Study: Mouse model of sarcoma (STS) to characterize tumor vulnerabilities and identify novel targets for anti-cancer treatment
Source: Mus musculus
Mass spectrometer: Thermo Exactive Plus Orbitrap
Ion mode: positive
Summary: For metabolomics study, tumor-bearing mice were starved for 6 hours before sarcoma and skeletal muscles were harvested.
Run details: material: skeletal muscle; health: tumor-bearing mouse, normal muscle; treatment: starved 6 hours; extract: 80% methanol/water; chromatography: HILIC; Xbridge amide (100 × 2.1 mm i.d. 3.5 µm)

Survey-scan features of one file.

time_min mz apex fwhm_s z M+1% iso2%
2.53 719.059 8.9e4 18 - - -
2.53 93.079 6.4e4 13 - - -
2.53 544.351 5.1e4 6 2 73 -
2.53 450.048 5.0e4 18 - - -
2.53 283.050 4.8e4 18 - - -
2.53 554.057 4.0e4 17 - - -
2.53 371.080 3.6e4 11 - - -
2.53 122.097 3.5e4 16 - - -
2.53 102.128 3.4e4 20 - - -
2.53 377.213 2.7e4 6 - - -
2.53 614.405 2.6e4 11 - - -
2.53 92.954 2.6e4 8 - - -
2.53 304.743 2.5e4 13 - - -
2.53 660.064 2.5e4 10 - - -
2.53 307.247 2.3e4 10 - - -
2.53 214.159 2.1e4 11 - - -
2.55 197.165 2.3e4 22 - - -
2.57 354.286 1.1e5 23 1 19 -
2.57 503.051 4.9e4 16 - - -
2.57 371.389 4.9e4 7 - - -
2.57 371.233 4.7e4 8 - - -
2.57 279.094 3.7e4 23 - - -
2.57 170.855 3.5e4 7 - - -
2.57 452.321 3.2e4 12 - - -
2.57 259.205 2.5e4 5 - - -
2.57 223.170 2.4e4 11 - - -
2.57 470.317 2.3e4 5 - - -
2.57 302.746 2.3e4 12 - - -
2.57 605.064 2.3e4 12 - - -
2.59 144.982 4.1e5 6 - - -
2.59 96.922 3.8e5 19 - - -
2.59 114.893 3.1e5 18 - - -
2.59 71.085 2.5e5 6 - - -
2.59 448.051 1.1e5 19 - - -
2.59 467.231 1.1e5 11 - - -
2.59 451.256 7.7e4 10 - - -
2.59 148.069 7.4e4 13 - - -
2.59 454.369 7.3e4 10 1 44 -
2.59 765.613 7.0e4 10 - - -
2.59 351.100 6.6e4 17 - - -
2.59 139.915 6.2e4 17 - - -
2.59 399.246 6.0e4 24 - - -
2.59 430.243 5.4e4 17 - - -
2.59 116.891 5.0e4 7 - - -
2.59 371.271 4.7e4 6 - - -
2.59 94.065 4.4e4 22 - - -
2.59 221.020 4.0e4 30 - - -
2.59 389.057 4.0e4 18 - - -
2.59 469.228 3.9e4 10 - - -
2.59 473.318 3.5e4 11 - - -
2.59 495.064 3.3e4 16 - - -
2.59 563.440 3.1e4 11 - - -
2.59 421.330 2.8e4 16 - - -
2.59 458.281 2.8e4 11 - - -
2.59 445.054 2.5e4 13 - - -
2.59 246.784 2.2e4 14 - - -
2.59 721.055 2.1e4 17 - - -
2.59 577.448 2.0e4 11 - - -
2.61 453.406 4.9e5 10 1 32 -
2.61 447.348 1.3e5 11 - - -
2.61 640.394 4.2e4 6 - - -
2.61 157.076 4.2e4 8 - - -
2.61 714.065 3.9e4 18 - - -
2.61 132.045 3.9e4 10 - - -
2.61 203.082 3.5e4 7 - - -
2.61 352.358 3.1e4 11 - - -
2.61 680.480 2.5e4 4 - - -
2.63 445.636 2.4e5 15 3 73 -
2.63 130.065 2.2e5 21 1 11 -
2.63 449.266 8.5e4 10 - - -
2.63 667.951 8.4e4 11 2 124 -
2.63 320.296 7.3e4 7 1 23 -
2.63 158.060 3.2e4 7 - - -
2.65 577.519 4.2e5 5 1 40 -
2.65 191.082 3.5e5 5 - - -
2.65 766.560 2.1e5 5 1 53 -
2.65 174.079 1.1e5 4 - - -
2.65 603.536 8.8e4 6 - - -
2.65 166.098 8.5e4 5 - - -
2.65 749.533 7.1e4 4 - - -
2.67 100.076 4.5e5 6 - - -
2.67 788.616 3.9e5 9 1 42 -
2.67 108.055 3.7e5 5 - - -
2.67 145.097 2.7e5 3 - - -
2.67 253.165 2.4e5 3 - - -
2.67 760.584 2.1e5 7 1 32 -
2.67 165.114 2.1e5 7 - - -
2.67 175.087 2.0e5 13 - - -
2.67 97.040 1.7e5 6 - - -
2.67 314.218 1.5e5 3 - - -
2.67 806.571 1.3e5 6 - - -
2.67 786.600 1.3e5 6 1 54 -
2.67 134.064 1.3e5 4 - - -
2.67 782.570 1.1e5 5 1 34 -
2.67 758.570 1.1e5 5 1 27 -
2.67 173.071 9.4e4 4 - - -
2.67 372.260 9.4e4 5 - - -
2.67 328.233 8.8e4 3 - - -
2.67 83.060 8.0e4 6 - - -
2.67 810.683 7.2e4 7 - - -
